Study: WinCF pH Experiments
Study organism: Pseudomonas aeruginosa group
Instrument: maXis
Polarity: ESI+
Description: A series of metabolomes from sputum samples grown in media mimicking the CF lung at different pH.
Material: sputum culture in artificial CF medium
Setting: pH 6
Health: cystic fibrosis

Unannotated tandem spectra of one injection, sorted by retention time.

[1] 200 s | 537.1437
223.027=100.00
205.018=87.40
241.039=80.13
371.082=67.29
242.038=25.44
224.029=22.95
224.087=15.87
477.265=15.49
245.080=14.72
277.094=14.34
187.113=13.95
221.032=13.95
222.071=13.95
167.124=13.38
112.107=13.00
240.752=12.24
355.105=12.24
293.011=11.66
91.050=11.47
222.121=11.47
243.055=11.47
362.119=11.47
136.074=11.28
260.062=11.28
454.232=11.09
247.063=10.90
222.021=10.71
226.121=10.71
245.192=10.71
296.187=10.71
310.201=10.71
478.875=10.71
234.121=10.52
374.194=10.52
209.013=10.33
225.022=10.33

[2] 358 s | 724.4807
437.193=100.00
438.190=18.76
439.198=15.31
438.225=11.04
337.226=9.38
485.269=9.38
104.105=9.24
239.151=8.83
261.989=8.69
437.514=8.42
444.272=8.28
169.013=8.14
196.888=8.14
288.287=8.14
655.110=8.14
381.136=8.00
440.430=8.00
182.082=7.86
614.370=7.73
185.077=7.59
301.138=7.59
306.289=7.59
418.109=7.59
117.054=7.45
439.155=7.31
381.225=7.04
531.140=7.04
179.178=6.90
485.343=6.62
142.957=6.48
497.873=6.48
574.356=6.48
313.117=6.21
315.941=6.21
533.194=6.21
205.978=6.07

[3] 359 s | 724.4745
437.194=100.00
438.191=33.59
439.200=15.95
124.079=10.43
498.925=10.28
339.218=9.97
368.811=9.97
400.158=9.97
229.129=9.51
147.070=9.36
294.957=9.20
183.978=9.05
207.994=9.05
351.180=9.05
686.096=8.89
525.068=8.74
245.114=8.28
445.148=8.28
316.192=8.13
440.838=7.98
342.087=7.82
388.948=7.82
461.219=7.82
270.111=7.67
292.830=7.67
494.823=7.67
453.194=7.51
527.166=7.51
177.116=7.36
227.117=7.21
265.177=7.21
280.153=7.21
310.169=7.21
502.144=7.21
224.018=6.90
296.868=6.90

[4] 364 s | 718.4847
304.284=100.00
437.193=17.76
186.073=12.85
282.287=12.70
211.203=11.33
265.236=11.33
577.524=11.17
428.942=10.83
184.072=10.66
476.711=10.66
260.877=10.49
437.302=10.32
283.272=10.15
716.404=9.81
121.101=9.64
288.294=9.47
579.522=9.31
256.270=9.14
292.963=9.14
301.134=9.14
542.288=9.14
302.948=8.97
304.351=8.97
305.288=8.97
444.226=8.97
532.873=8.97
391.175=8.80
197.002=8.63
345.002=8.63
179.082=8.29
306.288=8.29
416.992=8.29
247.023=8.12
524.267=8.12
119.080=7.95
185.079=7.95

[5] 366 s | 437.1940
437.195=100.00
334.105=11.79
120.082=11.32
93.070=9.92
156.028=9.92
211.064=9.77
316.005=9.30
276.136=9.15
260.101=8.53
357.252=8.53
254.147=8.37
158.013=7.90
216.046=7.90
315.034=7.90
95.079=7.60
199.160=7.60
305.187=7.60
232.960=7.29
369.954=7.29
151.040=7.13
205.126=7.13
298.151=7.13
241.215=6.98
219.039=6.67
279.173=6.51
359.141=6.51
234.163=6.35
278.795=6.20
313.216=6.20
249.033=5.89
134.068=5.74
303.118=5.74
203.135=5.58
237.102=5.58
430.120=5.58
259.124=5.43

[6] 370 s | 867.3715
453.168=100.00
454.170=34.40
455.167=20.84
456.168=6.85
437.196=6.45
438.201=4.90
107.075=3.95
119.084=3.68
518.806=3.59
491.991=3.45
266.266=3.41
451.212=3.36
104.105=3.27
453.246=3.22
412.996=3.00
377.980=2.95
195.955=2.81
299.990=2.72
455.296=2.59
694.845=2.54
451.262=2.50
343.269=2.45
567.118=2.45
564.768=2.41
378.242=2.36
277.131=2.31
452.746=2.31
587.126=2.31
457.160=2.27
537.278=2.27
371.017=2.22
285.271=2.18
368.208=2.18
600.588=2.18
604.545=2.18
728.242=2.18

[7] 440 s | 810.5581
184.071=100.00
133.085=20.00
317.246=19.81
177.108=19.04
247.209=16.58
341.309=16.00
134.089=15.43
238.140=15.23
342.322=14.66
166.087=13.71
420.067=13.15
240.860=12.38
219.113=12.19
87.040=12.00
380.159=12.00
551.504=12.00
505.245=11.81
395.242=11.43
221.145=11.05
417.210=11.05
500.783=11.05
204.088=10.86
207.994=10.67
628.622=10.67
806.484=10.67
144.077=10.47
348.196=10.47
540.239=10.47
794.703=10.47
267.861=10.28
290.261=10.28
185.078=10.10
321.252=10.10
516.748=9.91
603.544=9.91
419.248=9.72

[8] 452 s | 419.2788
419.277=100.00
293.147=13.67
68.888=11.55
132.099=11.10
112.046=10.94
135.081=10.79
339.219=10.64
171.063=10.18
323.223=9.73
324.292=9.73
241.172=9.58
199.095=9.27
202.096=9.27
115.101=8.97
321.157=8.97
149.022=8.81
326.839=8.81
118.086=8.51
158.056=8.51
209.117=8.21
224.153=7.90
141.067=7.75
417.322=7.75
111.088=7.60
155.064=7.60
190.166=7.60
284.271=7.60
136.062=7.45
174.056=7.29
326.070=7.29
239.126=7.14
333.165=7.14
322.126=6.99
414.743=6.99
291.187=6.84
140.070=6.54

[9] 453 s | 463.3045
463.305=100.00
312.327=14.50
377.191=10.05
156.075=9.19
294.312=8.06
144.065=7.30
453.750=6.82
266.289=6.73
335.859=6.73
312.998=6.54
249.218=6.35
424.504=6.26
216.932=5.97
387.113=5.69
181.163=5.59
228.164=5.59
86.093=5.40
151.109=5.40
199.100=5.40
295.329=5.40
460.452=5.40
76.906=5.31
204.116=5.31
99.080=5.21
143.119=5.21
207.083=5.21
415.253=5.21
241.089=5.12
361.239=5.12
237.145=5.02
332.259=5.02
81.068=4.93
103.047=4.93
159.042=4.93
240.197=4.93
372.167=4.93

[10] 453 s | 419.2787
419.278=100.00
293.134=13.45
104.107=12.21
333.165=12.04
124.086=10.80
281.230=10.44
226.020=10.27
347.136=10.27
144.978=10.09
191.063=10.09
303.225=9.74
373.192=9.74
213.111=9.56
145.021=9.38
151.055=9.38
321.233=9.38
177.098=9.20
355.219=9.20
258.977=9.03
265.265=9.03
340.215=9.03
284.308=8.67
322.241=8.67
417.297=8.67
202.031=8.50
264.279=8.50
318.189=8.50
222.225=8.32
295.217=8.32
314.960=8.32
120.088=8.14
275.225=8.14
294.135=8.14
186.071=7.97
297.116=7.79
200.101=7.61

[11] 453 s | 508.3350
508.335=100.00
367.325=61.46
104.105=41.61
184.075=36.65
105.112=33.22
89.101=30.92
284.308=28.62
107.085=27.87
82.944=26.72
112.048=25.19
124.997=25.19
210.096=24.43
103.126=24.04
449.310=24.04
505.380=23.66
232.139=23.28
256.265=23.28
89.056=22.91
187.130=22.91
212.111=22.15
282.314=21.76
337.296=21.76
506.171=21.76
184.105=20.23
153.087=19.46
324.178=19.46
215.013=19.09
354.306=19.09
199.090=18.71
183.063=18.32
381.181=18.32
454.177=17.94
225.190=17.56
269.112=17.56
323.258=17.56
336.322=17.56

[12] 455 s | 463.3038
463.304=100.00
294.316=25.93
186.084=7.78
215.091=7.33
50.002=6.88
99.855=6.88
135.113=6.88
229.120=6.76
284.090=6.76
312.325=6.76
121.105=6.65
289.165=6.65
385.276=6.65
329.134=6.54
164.921=6.43
298.051=6.43
233.194=5.98
354.024=5.98
156.067=5.86
296.225=5.86
131.043=5.64
140.061=5.64
169.100=5.64
387.190=5.64
205.085=5.52
209.194=5.52
415.321=5.52
171.097=5.41
186.019=5.30
242.089=5.30
360.332=5.30
400.973=5.30
416.221=5.30
295.312=5.18
338.161=5.18
435.329=5.18

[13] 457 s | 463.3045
294.314=100.00
463.303=60.99
312.329=22.36
392.285=21.75
144.065=17.27
237.111=15.44
173.095=14.23
312.305=14.23
181.045=14.03
296.331=14.03
129.089=13.42
141.966=13.01
184.069=12.81
142.025=12.60
175.098=12.60
461.330=12.60
109.098=11.99
393.293=11.99
174.048=11.79
301.165=11.58
302.198=11.38
308.289=10.97
324.256=10.97
391.249=10.97
461.394=10.97
369.281=10.77
374.225=10.57
292.684=10.36
348.247=10.36
156.068=10.16
343.243=10.16
139.117=9.96
197.014=9.96
201.052=9.96
264.266=9.96
319.218=9.96

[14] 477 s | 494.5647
494.567=100.00
270.306=20.76
117.015=18.05
131.084=17.60
361.159=16.25
355.226=15.34
226.282=14.89
80.046=14.67
375.133=14.67
287.127=14.22
184.076=14.00
451.165=14.00
253.083=13.77
154.062=13.32
207.117=13.32
445.370=13.10
349.246=12.87
101.053=12.65
252.119=12.65
267.136=12.65
321.342=12.65
111.103=12.41
293.201=12.41
196.880=12.19
363.202=11.96
245.192=11.74
104.107=11.51
492.406=11.51
254.314=11.29
288.280=11.29
392.441=11.29
492.198=11.29
413.328=11.06
279.196=10.61
277.213=10.16
374.102=10.16

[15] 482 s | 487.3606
487.362=100.00
472.411=16.15
203.046=14.54
367.335=11.63
210.155=11.15
163.149=10.99
377.408=10.99
240.271=10.82
113.134=10.18
71.080=10.02
206.834=10.02
185.077=9.86
291.162=9.37
325.219=9.05
149.097=8.89
306.202=8.89
308.320=8.40
410.261=8.40
154.977=8.24
214.034=8.24
260.238=8.24
405.352=8.24
485.544=8.24
241.211=8.07
287.164=7.92
396.219=7.92
175.172=7.75
427.218=7.75
485.345=7.75
81.065=7.43
118.084=7.43
193.124=7.43
207.000=7.43
326.989=7.43
484.528=7.43
132.101=7.11

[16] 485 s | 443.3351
443.334=100.00
349.268=14.76
132.098=13.55
207.169=12.35
159.112=10.85
322.029=10.69
211.127=9.49
81.065=9.34
396.341=9.19
326.252=9.03
259.943=8.89
261.129=8.89
255.212=8.73
260.187=8.28
441.510=8.28
366.341=8.13
121.066=7.83
136.060=7.83
165.133=7.83
184.077=7.68
190.130=7.68
238.060=7.68
107.079=7.53
108.042=7.53
341.220=7.38
135.113=7.23
199.027=7.08
353.321=6.93
426.241=6.93
142.945=6.77
396.250=6.77
425.232=6.63
213.122=6.48
392.256=6.48
145.021=6.32
247.078=6.32

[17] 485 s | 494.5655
494.564=100.00
195.101=11.60
441.205=11.60
223.079=10.69
184.071=10.53
156.010=10.08
244.175=9.16
209.208=9.01
491.352=9.01
148.081=8.86
441.803=8.86
167.080=8.70
124.085=8.55
165.095=8.40
442.338=8.40
446.180=8.40
335.330=8.25
256.255=8.09
414.332=7.94
264.944=7.64
265.138=7.48
450.245=7.48
379.143=7.33
462.350=7.33
267.084=7.18
270.319=7.18
242.282=7.03
347.291=7.03
286.309=6.87
385.806=6.87
403.313=6.72
453.363=6.72
491.422=6.72
207.183=6.41
283.162=6.41
385.943=6.41

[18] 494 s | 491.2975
491.296=100.00
449.334=20.63
383.047=19.20
489.354=18.33
110.068=17.48
136.076=17.48
149.123=17.19
237.129=17.19
405.183=17.19
127.095=16.61
170.053=16.33
203.029=16.33
266.882=16.33
376.983=16.04
299.030=15.76
107.044=15.48
207.069=15.19
323.197=15.19
353.213=15.19
484.821=15.19
396.282=14.90
266.139=14.61
317.249=14.61
418.284=14.61
98.979=14.33
279.196=14.04
393.201=14.04
93.070=13.76
246.086=13.76
270.321=13.76
360.305=13.76
382.145=13.76
226.254=13.46
489.204=13.46
132.059=13.18
365.178=13.18

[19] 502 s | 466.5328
466.535=100.00
111.010=17.26
220.120=14.60
169.150=14.16
177.061=14.16
163.111=13.94
140.065=13.50
188.101=13.27
268.167=12.83
176.062=12.61
254.292=12.17
293.249=12.17
133.995=11.72
206.043=11.72
417.317=11.72
230.153=11.51
251.933=11.51
164.918=11.29
235.210=11.29
153.089=11.06
239.264=11.06
294.312=10.84
212.215=10.62
269.301=10.62
169.000=10.40
165.118=10.17
215.135=10.17
291.271=10.17
409.215=10.17
383.288=9.95
184.075=9.74
249.145=9.74
298.185=9.74
437.140=9.74
135.044=9.29
389.270=9.29

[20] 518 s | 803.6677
184.073=100.00
264.269=10.52
602.589=10.03
185.077=8.34
252.269=7.55
603.593=6.60
620.598=6.17
621.600=5.14
803.666=4.87
604.599=4.46
782.654=3.86
283.283=3.80
265.271=3.34
661.624=3.05
282.278=2.79
590.592=2.57
622.604=2.52
283.997=2.35

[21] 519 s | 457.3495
457.348=100.00
438.349=13.78
146.086=13.45
114.906=12.81
109.061=11.18
357.230=11.02
279.246=10.86
179.100=10.70
441.432=10.70
259.172=10.21
385.269=10.21
184.075=10.05
413.265=10.05
233.073=9.72
375.180=9.72
106.084=9.56
326.206=9.56
118.065=9.40
109.096=9.24
114.090=9.24
151.104=9.24
118.084=9.08
308.712=8.91
454.500=8.91
95.085=8.59
132.101=8.59
284.000=8.59
137.026=8.43
178.166=8.43
185.015=8.43
286.219=8.43
439.321=8.43
312.291=8.26
225.040=8.11
455.165=8.11
235.202=7.78

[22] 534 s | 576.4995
576.501=100.00
298.311=38.62
219.175=30.18
219.137=15.09
293.209=14.17
270.278=11.31
313.304=11.16
150.048=10.41
221.186=10.11
265.142=9.95
521.427=9.35
322.193=9.20
205.214=9.05
558.396=9.05
166.134=8.90
263.159=8.90
253.140=8.75
102.091=8.60
160.066=8.60
295.181=8.60
336.125=8.60
573.521=8.60
298.258=8.45
301.162=8.45
254.283=8.29
389.263=8.29
502.497=8.29
75.001=8.14
297.191=8.14
298.361=7.84
333.212=7.84
95.079=7.69
184.073=7.54
305.139=7.54
397.364=7.54
418.179=7.54

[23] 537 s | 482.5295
482.532=100.00
226.251=20.90
464.510=20.03
254.280=14.95
282.310=13.21
85.026=12.92
227.252=12.92
125.095=10.60
240.267=10.16
258.279=10.16
184.070=9.87
421.314=9.72
439.341=9.72
154.095=9.29
263.239=9.29
360.166=9.29
154.058=9.14
300.062=9.14
287.080=9.00
144.077=8.71
180.140=8.71
270.285=8.71
109.098=8.56
346.354=8.56
309.298=8.42
310.306=8.42
286.316=8.13
465.521=8.13
171.081=7.98
187.113=7.98
241.190=7.98
255.288=7.98
161.134=7.69
353.269=7.69
480.368=7.55
114.085=7.40

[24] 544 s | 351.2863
184.072=100.00
264.267=54.44
124.998=37.77
265.272=26.42
230.137=20.21
86.092=19.15
82.066=16.14
109.098=15.43
109.061=14.37
123.116=13.83
175.148=13.65
91.051=12.59
99.047=12.23
137.138=11.70
191.110=11.70
349.343=11.70
139.110=11.52
213.090=11.35
121.105=10.99
251.258=10.82
185.075=10.64
233.224=10.64
171.081=10.28
170.108=10.11
199.075=10.11
83.044=9.75
169.103=9.75
97.078=9.58
148.079=9.40
305.298=9.22
167.060=9.05
137.059=8.86
95.081=8.69
133.099=8.69
256.268=8.69
166.066=8.33

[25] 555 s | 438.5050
438.502=100.00
242.285=17.22
342.319=17.02
83.051=16.39
128.063=15.77
299.160=15.15
149.133=14.32
163.080=14.11
436.387=14.11
323.236=13.49
422.224=13.28
390.255=12.87
111.061=12.66
123.114=12.45
130.157=12.45
191.181=12.45
175.106=12.24
235.244=12.04
101.067=11.62
293.181=11.62
184.070=11.41
377.338=11.21
158.095=11.00
319.313=11.00
357.177=11.00
93.068=10.79
270.316=10.79
426.068=10.79
436.301=10.79
361.344=10.58
347.294=10.38
394.343=10.17
313.177=9.96
259.962=9.75
273.184=9.55
324.091=9.55

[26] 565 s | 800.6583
184.072=100.00
264.268=24.24
602.586=14.75
620.599=13.00
603.586=12.28
265.269=9.61
621.603=9.07
590.585=8.40
782.643=6.48
604.602=5.28
252.271=5.02
356.359=4.99
591.581=4.79
185.078=4.65
282.278=4.19
283.999=3.87
285.008=3.79
522.599=3.73
784.657=3.56
266.991=3.19
783.658=3.01
494.560=2.84
266.282=2.67
152.151=2.38
661.612=2.38
523.606=2.32
121.066=2.27
591.669=2.21
123.115=2.18
461.410=2.15
349.223=2.10
520.514=2.07
622.606=2.07
659.589=2.07
403.311=2.01

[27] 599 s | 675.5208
675.517=100.00
184.072=58.64
536.503=23.73
537.500=15.10
338.342=11.72
538.508=4.67
292.300=4.57
325.275=4.57
135.115=4.48
321.239=4.19
303.304=4.14
672.623=4.14
294.285=4.05
321.313=4.00
99.080=3.96
185.076=3.86
619.511=3.72
129.050=3.48
537.554=3.48
217.107=3.43
105.111=3.38
377.266=3.38
113.060=3.34
639.126=3.29
318.139=3.24
184.137=3.19
601.557=3.19
125.135=3.14
195.212=3.10
270.279=3.10
601.509=3.10
240.262=3.05
284.259=3.05
109.104=3.00
167.034=3.00
138.049=2.95

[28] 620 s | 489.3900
489.393=100.00
240.103=62.79
97.100=61.33
107.059=60.60
487.368=55.47
150.101=53.27
188.102=49.63
446.442=49.63
487.416=48.90
443.392=47.44
470.388=47.44
81.068=46.00
219.166=44.53
275.080=44.53
160.132=43.07
119.058=42.33
200.072=42.33
320.295=42.33
419.220=42.33
321.242=41.60
310.173=40.87
329.179=40.14
363.210=40.14
415.310=40.14
177.159=39.40
310.352=39.40
433.301=39.40
293.195=38.70
487.553=38.70
250.069=37.23
280.184=36.50
487.466=36.50
173.130=35.77
255.098=35.77
215.135=35.03
231.210=35.03

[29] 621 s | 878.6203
536.506=100.00
518.492=67.63
537.508=37.94
272.261=35.06
305.986=24.54
698.554=24.12
264.270=22.27
860.600=21.45
861.623=20.41
284.003=19.18
284.995=17.74
306.981=16.70
268.003=15.88
519.497=15.26
184.075=14.84
282.273=14.43
281.193=13.61
522.512=13.61
575.508=13.61
326.270=13.40
690.644=13.20
281.723=12.99
265.265=12.78
296.981=12.78
689.644=12.78
700.558=12.78
876.679=12.78
174.158=12.16
842.522=12.16
185.069=11.96
163.063=11.76
335.265=11.76
257.207=11.55
293.283=11.55
341.184=11.55
699.566=11.55

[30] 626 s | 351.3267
284.294=100.00
88.075=24.80
124.995=18.40
246.180=16.80
349.308=16.00
125.091=14.20
207.175=14.20
102.090=13.40
158.153=13.40
97.092=13.20
124.048=13.00
101.065=12.81
254.134=12.81
127.073=12.60
152.063=12.40
242.247=12.40
189.161=12.20
144.146=12.00
186.185=11.80
253.209=11.80
79.057=11.60
213.108=11.60
331.223=11.40
81.068=11.20
109.057=11.20
196.205=11.20
211.076=11.20
307.072=11.00
147.113=10.80
251.101=10.80
147.077=10.60
191.107=10.60
112.105=10.40
184.072=10.40
220.097=10.40
230.132=10.40

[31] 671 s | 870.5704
207.123=100.00
209.103=31.88
208.116=17.48
210.128=16.58
206.135=11.22
148.082=10.59
165.112=9.56
206.101=9.19
166.113=8.54
208.074=8.54
149.111=8.16
192.078=8.16
309.288=7.91
186.122=7.65
340.299=7.65
495.281=7.40
213.111=7.27
176.133=7.14
206.155=7.14
151.069=7.01
207.046=7.01
866.689=7.01
292.093=6.88
177.106=6.76
209.146=6.76
616.425=6.76
227.201=6.63
204.147=6.51
205.105=6.51
124.083=6.25
203.123=6.12
184.075=5.99
189.098=5.99
686.439=5.99
206.180=5.87
689.641=5.87

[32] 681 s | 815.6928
184.073=100.00
185.078=10.05
86.092=9.89
207.996=9.65
815.698=7.91
120.077=6.01
150.123=5.30
173.113=5.14
480.311=5.14
430.358=5.06
552.501=5.06
186.073=4.98
62.940=4.90
317.246=4.67
339.288=4.67
102.873=4.51
153.097=4.43
194.014=4.43
365.288=4.35
153.114=4.27
532.248=4.27
585.552=4.19
630.676=4.11
721.498=4.11
62.921=4.03
146.979=3.88
800.693=3.88
675.659=3.80
146.025=3.72
200.125=3.72
200.970=3.72
447.335=3.72
636.650=3.72
504.373=3.64
758.662=3.64
785.572=3.56

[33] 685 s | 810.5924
184.073=100.00
146.979=42.97
207.999=21.29
810.599=19.96
749.503=19.40
629.593=18.25
750.492=16.35
750.582=14.83
752.527=14.83
144.086=14.45
337.277=12.73
606.540=12.16
808.618=12.16
185.073=11.98
751.512=11.98
362.255=11.03
466.325=10.83
482.544=10.83
254.305=10.64
549.514=10.46
627.536=10.46
711.649=10.08
626.436=9.89
138.056=9.70
337.321=9.70
528.334=9.50
524.374=9.31
614.640=9.31
689.635=9.31
155.990=9.12
445.324=9.12
607.402=9.12
279.146=8.94
607.559=8.94
628.586=8.94
724.652=8.94

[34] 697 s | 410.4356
252.267=100.00
210.224=49.45
284.296=46.68
106.063=46.11
184.072=41.67
163.150=40.56
101.067=38.35
107.065=36.66
113.115=36.12
132.098=35.55
189.052=35.55
109.103=35.00
156.095=35.00
257.080=35.00
408.303=35.00
149.024=33.89
214.250=33.89
408.254=33.89
115.073=33.34
90.091=32.77
149.138=32.77
197.111=32.77
253.159=32.77
134.059=31.68
242.108=31.68
256.261=31.68
302.073=31.68
365.171=31.68
111.071=31.11
158.187=30.57
408.341=30.57
227.204=30.00
238.269=29.45
136.118=28.88
241.258=28.88
364.288=28.33

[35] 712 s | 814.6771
184.072=100.00
264.265=40.45
616.597=40.31
634.603=20.65
185.077=19.95
796.678=16.64
207.993=15.93
811.589=13.77
627.506=13.49
265.271=13.34
282.280=13.20
757.646=11.91
357.346=11.62
810.588=10.76
635.622=10.61
252.284=9.75
299.263=9.61
812.598=9.33
85.024=9.18
638.648=8.89
146.992=8.75
253.266=8.75
628.537=8.75
252.263=8.47
542.565=8.47
283.283=8.32
232.117=8.03
268.264=8.03
605.600=8.03
249.145=7.89
313.169=7.89
370.370=7.46
556.582=7.46
647.570=7.46
672.635=7.46
763.609=7.46

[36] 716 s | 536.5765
536.577=100.00
284.293=13.85
264.265=6.87
282.273=6.26
254.280=5.69
299.063=5.58
416.031=5.46
520.579=5.42
283.319=5.19
301.058=4.93
268.298=4.62
415.031=3.97
270.270=3.93
281.053=3.82
286.316=3.82
149.047=3.78
300.063=3.59
255.283=3.48
521.578=3.40
196.144=3.24
282.315=3.24
83.062=3.05
266.287=3.05
280.260=2.94
221.100=2.90
88.075=2.83
519.584=2.83
211.148=2.56
405.255=2.56
195.065=2.52
117.896=2.48
251.904=2.48
265.267=2.40
167.057=2.37
297.283=2.37
345.984=2.37

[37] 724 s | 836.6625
836.656=100.00
227.202=26.39
184.073=21.26
109.103=12.07
551.532=12.07
466.405=11.86
568.352=11.66
576.561=11.45
283.020=11.25
833.698=11.25
670.619=10.84
295.187=10.63
605.555=10.63
834.591=10.63
230.136=10.43
361.277=10.43
185.069=10.02
208.009=10.02
834.651=10.02
193.882=9.81
555.062=9.81
779.632=9.81
94.068=9.61
292.318=9.61
747.489=9.41
368.164=9.20
572.382=9.20
780.508=9.20
819.257=9.20
663.447=9.00
832.700=9.00
581.607=8.80
206.109=8.59
539.618=8.59
565.318=8.39
700.487=8.39

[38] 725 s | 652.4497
264.269=100.00
495.264=54.88
252.270=42.68
551.330=41.31
607.397=26.34
282.277=18.93
509.456=18.93
265.273=18.25
601.515=17.21
633.650=15.83
496.263=13.26
337.276=12.56
649.566=12.56
201.097=12.39
413.305=11.36
98.068=11.19
107.096=11.19
240.239=11.19
457.462=11.19
565.426=11.02
260.095=10.85
355.279=10.85
436.186=10.85
416.348=10.67
648.645=10.67
261.160=10.50
285.231=10.50
552.327=10.50
553.332=10.50
151.148=10.33
209.186=10.33
372.183=10.33
141.122=10.16
141.150=10.16
205.122=10.16
274.155=10.16

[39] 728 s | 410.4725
410.474=100.00
270.275=22.24
366.384=20.69
157.143=14.70
186.185=13.34
98.094=13.15
130.087=12.96
179.178=12.96
184.073=11.99
112.109=11.60
203.143=11.41
371.293=11.22
174.922=11.02
295.227=11.02
221.187=10.83
210.219=10.64
158.148=10.25
408.215=10.25
128.110=9.86
165.106=9.86
261.211=9.86
298.313=9.67
383.406=9.67
215.254=9.28
237.220=9.09
249.149=9.09
207.206=8.90
214.259=8.90
115.073=8.70
181.078=8.70
253.298=8.70
319.300=8.70
264.275=8.51
368.384=8.51
189.126=8.32
217.196=8.32

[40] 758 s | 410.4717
410.472=100.00
215.257=17.08
84.079=13.01
217.037=13.01
160.111=12.40
342.304=12.40
229.192=12.19
211.133=11.99
219.112=11.99
309.053=11.79
254.197=11.38
165.105=11.18
184.076=10.97
255.097=10.97
186.218=10.57
259.286=10.36
145.097=10.16
133.096=9.96
218.201=9.96
359.291=9.96
136.124=9.75
313.257=9.75
225.120=9.55
228.221=9.55
135.108=9.35
171.099=9.15
158.190=8.94
211.162=8.94
243.163=8.94
270.316=8.74
234.123=8.33
247.072=8.33
353.366=8.33
367.190=8.33
86.109=8.13
156.095=8.13

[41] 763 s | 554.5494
270.278=100.00
551.627=45.21
311.296=29.08
124.081=25.49
282.310=23.35
272.279=22.72
297.272=22.51
552.632=21.23
298.309=20.39
309.221=17.63
511.415=15.92
254.279=15.28
534.589=14.65
219.206=13.81
464.514=13.59
283.258=13.38
177.104=12.52
404.363=12.52
497.375=12.52
214.075=12.32
217.183=12.32
496.538=12.32
288.296=11.89
312.292=11.89
345.263=11.89
263.241=11.68
298.335=11.68
228.269=11.46
283.273=11.46
339.346=11.04
482.539=11.04
88.072=10.83
473.465=10.83
468.297=10.61
518.555=10.61
551.497=10.40

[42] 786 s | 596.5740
264.267=100.00
265.273=69.53
594.555=26.32
480.517=26.12
282.280=22.71
211.200=17.66
89.056=16.04
466.549=13.16
503.473=13.16
252.271=12.98
594.607=12.98
340.285=12.61
253.307=12.43
478.997=12.25
144.031=11.89
133.094=11.71
205.120=11.71
593.540=11.53
97.096=11.17
458.397=11.17
211.127=10.99
137.124=10.45
365.345=10.27
211.226=9.91
328.317=9.91
118.086=9.73
264.162=9.73
264.301=9.73
264.880=9.73
300.293=9.73
536.582=9.73
166.100=9.55
276.169=9.55
149.138=9.37
266.277=9.37
476.290=9.37

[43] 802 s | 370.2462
124.086=100.00
268.260=15.42
107.058=12.87
230.137=12.16
269.265=11.88
213.110=11.46
148.085=10.75
184.936=10.75
116.970=10.19
165.122=10.19
219.071=10.19
123.986=9.62
209.148=9.62
160.990=9.33
235.885=9.19
179.916=9.05
206.029=8.91
147.116=8.20
290.864=8.20
313.194=8.06
189.118=7.92
231.133=7.92
282.858=7.92
216.072=7.78
148.040=7.64
125.087=7.50
191.085=7.50
252.081=7.50
254.144=7.50
228.957=7.35
286.141=7.35
318.901=7.35
173.073=7.21
200.928=7.21
212.058=7.21
255.978=7.21
